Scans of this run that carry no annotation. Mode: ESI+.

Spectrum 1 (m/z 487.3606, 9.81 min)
487.3603:100, 485.3123:6, 233.1894:6, 223.0898:5, 209.0810:7, 197.0746:6, 181.0868:6, 165.0883:6, 137.0549:5, 121.0593:5

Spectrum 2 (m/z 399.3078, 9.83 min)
399.3074:100, 397.1841:6, 321.3168:6, 311.1403:6, 269.1325:6, 235.1327:7, 233.2269:6, 209.0809:11, 207.0989:6, 197.0783:11, 193.0820:9, 183.0639:8, 165.0918:10, 137.0545:10, 123.0405:14, 122.0693:7, 121.1002:7, 121.0638:13

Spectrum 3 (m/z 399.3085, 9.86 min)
399.3082:100, 340.3552:9, 267.1236:6, 237.1131:7, 211.0934:5, 209.0762:6, 207.0996:7, 197.0795:7, 183.0630:9, 165.0902:5, 149.1340:7, 137.0571:7, 123.0795:6, 123.0414:11, 121.0641:23, 111.0801:4

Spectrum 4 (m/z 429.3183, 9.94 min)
429.3188:100, 223.0928:10, 209.0763:6, 123.0395:9

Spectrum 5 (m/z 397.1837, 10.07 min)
395.1703:45, 338.3465:54, 267.1215:55, 227.1269:40, 209.0776:81, 193.0902:43, 179.0696:58, 165.0903:68, 121.1022:43, 121.0640:100, 119.0843:56, 109.1006:42

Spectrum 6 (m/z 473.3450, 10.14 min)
473.3427:100, 471.2708:5, 471.2291:5, 209.0800:10, 197.0769:13, 123.0399:13, 121.0637:6

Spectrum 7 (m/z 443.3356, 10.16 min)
443.3346:100, 441.2377:3, 315.1849:3, 295.1510:3, 277.2202:3, 271.1549:3, 261.1358:6, 255.1165:5, 237.1110:4, 235.1271:3, 223.0897:3, 209.0786:3, 181.0838:7, 165.0471:3, 137.0970:4, 137.0556:4, 123.0421:11, 121.0626:5

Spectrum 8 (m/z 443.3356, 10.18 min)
443.3340:100, 441.1992:3, 261.1401:3, 237.1089:3, 195.0986:3, 194.1358:3, 181.0821:4, 177.0885:4, 165.0892:4, 149.1320:3, 138.0674:4, 137.0531:4, 123.0417:12

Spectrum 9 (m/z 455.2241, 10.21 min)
453.2552:44, 309.1620:47, 267.1293:57, 253.1068:42, 251.0866:44, 223.0933:53, 209.0780:100, 197.0820:44, 193.0840:66, 181.0828:34, 165.0511:34, 123.0424:87, 109.1001:44

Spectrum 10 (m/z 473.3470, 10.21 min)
473.3452:100, 471.3283:7, 281.1371:7, 251.0893:6, 209.0789:11, 197.0767:9, 195.0991:6, 193.0827:5, 137.0581:8, 123.0437:15

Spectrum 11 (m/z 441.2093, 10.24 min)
311.1836:32, 295.1495:27, 253.1070:35, 237.1472:29, 237.1099:69, 235.1323:42, 213.1122:31, 209.0789:52, 197.0777:30, 195.1008:25, 193.0804:44, 179.1025:37, 179.0694:30, 167.0716:27, 165.0956:49, 133.0864:46, 123.0420:100, 121.0640:30

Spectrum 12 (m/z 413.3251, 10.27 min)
413.3250:100, 209.0770:18, 181.0826:5, 123.0421:14

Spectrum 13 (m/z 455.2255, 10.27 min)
453.2108:33, 452.2854:37, 293.1358:33, 251.1266:46, 237.1069:57, 223.0959:31, 209.0781:50, 193.0814:44, 163.0735:29, 137.0989:50, 123.0404:100

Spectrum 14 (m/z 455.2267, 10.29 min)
453.2155:81, 325.1582:54, 295.1549:66, 237.1114:44, 235.1319:44, 223.0944:41, 211.0926:40, 209.0770:67, 197.0760:47, 195.0944:45, 179.0664:43, 163.0752:43, 137.0554:65, 123.0435:100

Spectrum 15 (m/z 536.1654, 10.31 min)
533.3911:11, 533.3554:7, 416.0414:7, 415.0318:9, 359.0279:9, 346.9777:6, 344.9774:19, 326.9682:7, 301.0622:13, 300.0630:23, 299.0620:100, 282.0508:7, 281.0498:21, 251.0889:6, 225.0412:16, 167.0549:26, 149.0465:24, 147.0654:8

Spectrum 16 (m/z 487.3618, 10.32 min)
487.3603:100, 485.3920:3, 295.1463:3, 209.0761:3, 197.0794:4, 165.0860:4, 137.0607:4, 123.0411:4

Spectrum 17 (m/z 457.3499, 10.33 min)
457.3493:100, 455.2372:5, 311.1508:5, 293.1360:5, 267.1161:6, 251.1207:5, 249.1039:6, 197.0782:7, 195.0961:7, 193.0849:4, 181.0874:9, 179.0686:7, 123.0404:9, 114.0658:5

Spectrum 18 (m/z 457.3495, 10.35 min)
457.3499:100, 455.3281:6, 311.1468:5, 311.0986:4, 255.1186:8, 237.1090:13, 209.0712:5, 197.0731:5, 193.0823:5, 181.0835:9, 179.1056:7, 179.0692:9, 137.0569:11, 123.0421:21

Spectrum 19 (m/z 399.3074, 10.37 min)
399.3094:100, 397.1827:6, 277.2169:5, 253.1442:4, 237.1051:4, 235.1314:4, 209.0809:6, 207.0994:6, 193.0877:6, 179.0681:4, 165.0871:4, 137.0581:4, 121.0996:4, 121.0615:10, 95.0482:4

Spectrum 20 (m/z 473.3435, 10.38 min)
473.3414:100, 329.1595:5, 311.1423:7, 309.1244:5, 209.0818:6, 197.0784:11, 183.0628:5, 181.0829:8, 137.0568:7, 123.0408:14

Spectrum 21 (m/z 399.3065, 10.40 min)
399.3076:100, 271.1560:6, 227.1283:3, 225.0738:3, 209.0737:4, 165.0888:3, 139.0742:3, 137.0574:4, 135.1173:3, 133.0866:3, 123.0801:3, 121.0631:11, 97.1019:3

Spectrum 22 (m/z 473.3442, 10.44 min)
473.3449:100, 471.3349:6, 471.2484:8, 237.0999:9, 211.0950:7, 209.0775:7, 207.0953:7, 137.0568:9, 123.0412:16

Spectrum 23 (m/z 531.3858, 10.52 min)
531.3866:100, 529.3463:3, 267.1245:4, 255.1208:4, 251.0842:3, 221.1154:3, 197.0773:8, 181.0837:4, 165.0502:3, 137.0553:6, 123.0393:7, 109.0659:3

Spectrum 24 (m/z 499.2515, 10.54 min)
497.2809:49, 295.1513:44, 269.1357:60, 255.1175:45, 249.1125:45, 239.1244:52, 237.1462:53, 209.0776:66, 197.0822:62, 195.0994:60, 181.0815:100, 179.0672:48, 165.0524:41, 137.0542:62, 123.0436:68

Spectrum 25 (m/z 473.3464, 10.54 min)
473.3459:100, 471.3281:10, 471.2034:6, 339.1631:5, 267.1216:5, 255.1191:6, 249.1079:6, 209.0789:10, 197.0773:8, 165.0509:5, 151.0720:6, 137.0957:6, 123.0404:13

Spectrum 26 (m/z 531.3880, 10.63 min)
531.3854:100, 529.4567:5, 529.2996:4, 309.1706:4, 255.1175:4, 237.1072:4, 211.0954:4, 205.0839:3, 197.0751:8, 181.0822:5, 151.1438:4, 137.0565:4, 123.0818:4, 123.0408:7, 109.1013:4

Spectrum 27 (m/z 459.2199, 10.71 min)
457.3513:100, 237.1092:5, 179.0629:7, 138.0674:5

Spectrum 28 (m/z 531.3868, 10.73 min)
531.3882:100, 529.3915:4, 529.3486:4, 329.1551:4, 269.1334:4, 237.1120:5, 181.0861:6, 137.0971:4, 137.0585:5, 123.0801:4, 123.0407:11

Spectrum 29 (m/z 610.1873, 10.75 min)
418.9960:15, 415.0368:11, 400.9842:13, 357.0691:23, 356.0730:29, 355.0709:100, 300.0626:9, 299.0630:39, 285.0103:32, 281.0528:13, 266.9969:14, 240.0953:14, 239.0956:44, 221.0862:21, 167.0552:19, 149.0450:21, 147.0652:9, 73.0480:10

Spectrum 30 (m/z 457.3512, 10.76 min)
457.3514:100, 267.1142:5, 255.1344:5, 223.0944:5, 193.0882:5, 179.0695:5, 153.0941:5, 137.0577:13, 123.0420:16, 114.0640:5

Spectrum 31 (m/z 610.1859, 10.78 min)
418.9934:17, 415.0363:13, 400.9832:12, 357.0696:20, 356.0723:39, 355.0703:100, 344.9763:11, 299.0620:61, 287.0068:10, 286.0126:14, 285.0100:46, 281.0521:19, 266.9985:14, 239.0954:56, 221.0853:23, 167.0554:26, 149.0456:25, 73.0473:15

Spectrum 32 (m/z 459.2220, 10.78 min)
457.3502:100, 139.0761:5, 137.0581:4, 123.0424:14

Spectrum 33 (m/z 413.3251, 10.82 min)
413.3237:100, 283.1131:6, 251.0876:7, 237.1180:6, 209.0841:5, 137.0574:7, 123.0405:13, 121.0987:6

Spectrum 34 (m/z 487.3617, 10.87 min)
487.3591:100, 485.2401:3, 255.1181:4, 253.1078:3, 237.1123:4, 209.0769:6, 197.0761:5, 193.0869:4, 179.0693:3, 139.0351:3, 137.0581:4, 123.0424:5, 109.1037:3

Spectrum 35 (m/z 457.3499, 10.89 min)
457.3507:100, 455.2189:9, 295.1525:5, 269.1349:6, 225.0765:6, 209.0796:9, 197.0760:6, 181.0800:6, 163.0713:6, 137.0567:12, 123.0418:25, 89.0577:5, 86.0977:5

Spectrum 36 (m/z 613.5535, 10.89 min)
613.5527:100, 611.5240:14, 311.2966:2, 293.1662:2, 281.1350:2, 267.1209:2, 253.1043:3, 237.1097:3, 235.1319:2, 209.0765:5, 207.0963:2, 197.0800:2, 195.1021:2, 181.0835:4, 123.0425:3, 121.0608:2

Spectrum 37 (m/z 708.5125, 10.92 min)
708.5152:22, 665.4575:7, 664.4578:33, 663.4556:88, 609.4030:7, 608.3939:45, 607.3928:100, 553.3317:8, 552.3329:34, 551.3293:96, 497.2773:4, 496.2721:26, 495.2672:91, 440.2076:6, 439.2100:16

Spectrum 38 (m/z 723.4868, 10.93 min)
687.4437:5, 686.4384:35, 685.4364:100, 664.4576:9, 663.4553:20, 608.3956:12, 607.3914:30, 552.3314:11, 551.3279:35, 496.2697:8, 495.2662:29, 439.2026:5

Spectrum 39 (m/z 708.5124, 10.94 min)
708.5050:18, 665.4551:8, 664.4623:34, 663.4541:70, 609.4008:11, 608.3939:45, 607.3929:92, 553.3365:13, 552.3347:38, 551.3297:100, 497.2686:6, 496.2708:25, 495.2665:82, 440.2062:7, 439.2037:22

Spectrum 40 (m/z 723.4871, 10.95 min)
686.4417:38, 685.4366:100, 664.4581:7, 663.4545:17, 608.3932:10, 607.3918:25, 552.3352:13, 551.3280:31, 496.2668:9, 495.2693:23

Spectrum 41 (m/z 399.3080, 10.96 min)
399.3085:100, 271.1536:4, 197.0789:5, 183.0633:4, 137.0566:3, 123.0423:4, 121.0622:7, 111.1162:6

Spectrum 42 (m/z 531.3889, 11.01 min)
531.3853:100, 529.4640:6, 529.3775:5, 255.1161:3, 225.0759:4, 197.0782:6, 181.0820:10, 165.0914:3, 137.0581:4, 123.0453:9

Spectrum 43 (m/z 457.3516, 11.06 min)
457.3484:100, 455.3395:6, 455.2675:4, 455.2188:5, 323.1499:4, 311.1806:4, 237.1077:9, 210.0901:4, 209.0793:5, 197.0754:7, 183.0607:5, 181.0815:5, 179.0704:7, 137.0577:9, 123.0411:20

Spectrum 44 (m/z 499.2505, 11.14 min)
499.2507:77, 325.1574:47, 277.1401:56, 251.1234:42, 239.0880:43, 221.1130:67, 209.0781:49, 197.0762:59, 195.0986:67, 179.1025:49, 179.0695:76, 164.0817:39, 137.0576:37, 123.0416:100

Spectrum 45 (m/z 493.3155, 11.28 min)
493.3143:100, 491.3289:6, 491.2942:5, 491.2339:6, 293.1360:8, 251.1269:5, 237.0785:5, 209.0795:8, 197.0808:6, 181.0839:5, 177.0883:6, 137.0550:6, 123.0413:11

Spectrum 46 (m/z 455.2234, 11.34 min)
453.3576:38, 453.2828:31, 452.2194:37, 365.1601:32, 237.1080:74, 235.1320:58, 221.1125:40, 209.0774:99, 207.0981:33, 197.0785:37, 193.0836:36, 181.0814:38, 165.0522:42, 137.0559:39, 123.0413:100

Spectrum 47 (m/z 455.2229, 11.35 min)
455.2202:67, 295.1531:46, 251.1257:72, 237.1079:37, 223.0913:37, 211.0916:53, 209.0807:100, 205.0841:43, 193.0851:58, 181.0828:40, 179.0682:51, 137.0589:39, 123.0407:77

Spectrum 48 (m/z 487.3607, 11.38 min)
487.3601:100, 485.3397:3, 295.1539:3, 236.1342:3, 197.0778:6, 195.1008:4, 181.0826:6, 165.0886:3, 121.0625:4

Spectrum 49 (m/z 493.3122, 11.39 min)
493.3116:100, 491.3217:17, 295.1101:5, 293.1382:6, 235.1281:5, 209.0818:9, 137.0555:7, 135.0815:6, 133.0854:6, 123.0424:13

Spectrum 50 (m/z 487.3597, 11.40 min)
487.3611:100, 485.3887:3, 485.3440:5, 265.1016:3, 223.0933:3, 209.0765:5, 195.1001:3, 137.0560:3

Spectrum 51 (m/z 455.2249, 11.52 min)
453.2479:42, 325.1613:55, 269.1384:46, 253.1359:38, 209.0789:100, 207.1042:61, 197.0797:60, 181.0859:38, 179.0646:44, 165.0504:46, 163.0714:48, 123.0415:80

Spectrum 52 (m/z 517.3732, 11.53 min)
517.3713:100, 515.3975:4, 515.3391:7, 515.2480:6, 237.1086:5, 211.0935:7, 195.0984:8, 181.0832:9, 139.0694:6, 123.0427:18, 83.0146:5

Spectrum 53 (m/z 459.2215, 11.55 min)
457.3492:100, 323.1430:4, 255.1221:4, 209.0764:5, 197.0769:12, 123.0433:11

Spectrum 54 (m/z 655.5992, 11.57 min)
655.6003:100, 653.3979:3, 309.1305:3, 295.1138:2, 253.1044:2, 237.1111:3, 233.1136:3, 209.0778:2, 197.0785:2, 195.0963:3, 123.0431:3

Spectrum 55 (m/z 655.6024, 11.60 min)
655.6011:100, 653.5763:3, 361.2281:4, 267.1175:4, 237.1081:3, 235.1292:3, 209.0767:5, 177.0842:4

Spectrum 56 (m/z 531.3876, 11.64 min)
531.3880:100, 529.4539:4, 529.3629:3, 529.3091:4, 529.2607:5, 267.1167:5, 197.0771:7, 179.0699:3, 123.0416:5

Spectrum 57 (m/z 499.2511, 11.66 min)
497.2744:42, 295.1486:48, 237.1087:50, 235.1289:41, 223.0938:36, 209.0737:44, 195.1002:66, 181.0831:100, 179.1020:58, 179.0682:37, 177.0889:44, 123.0396:85

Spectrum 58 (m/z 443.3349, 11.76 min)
443.3338:100, 441.3159:5, 441.2122:3, 255.1221:3, 237.1103:4, 233.1898:3, 197.0777:4, 181.0837:3, 165.0477:3, 123.0408:11

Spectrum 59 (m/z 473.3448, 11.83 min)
473.3450:100, 471.3656:4, 471.3224:5, 267.1281:5, 209.0792:6, 181.0835:10, 123.0432:6

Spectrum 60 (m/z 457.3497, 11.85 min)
457.3516:100, 323.1487:5, 237.1086:15, 193.0810:6, 165.0503:6, 123.0420:8

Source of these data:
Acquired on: maXis
Study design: Human urine from 10 individuals was aliquoted in biological triplicates and stored under five different conditions. The study compares how storage method affects the urine metabolome.
Run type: blank
Title: Urine Storage Study 5.16.22
MassIVE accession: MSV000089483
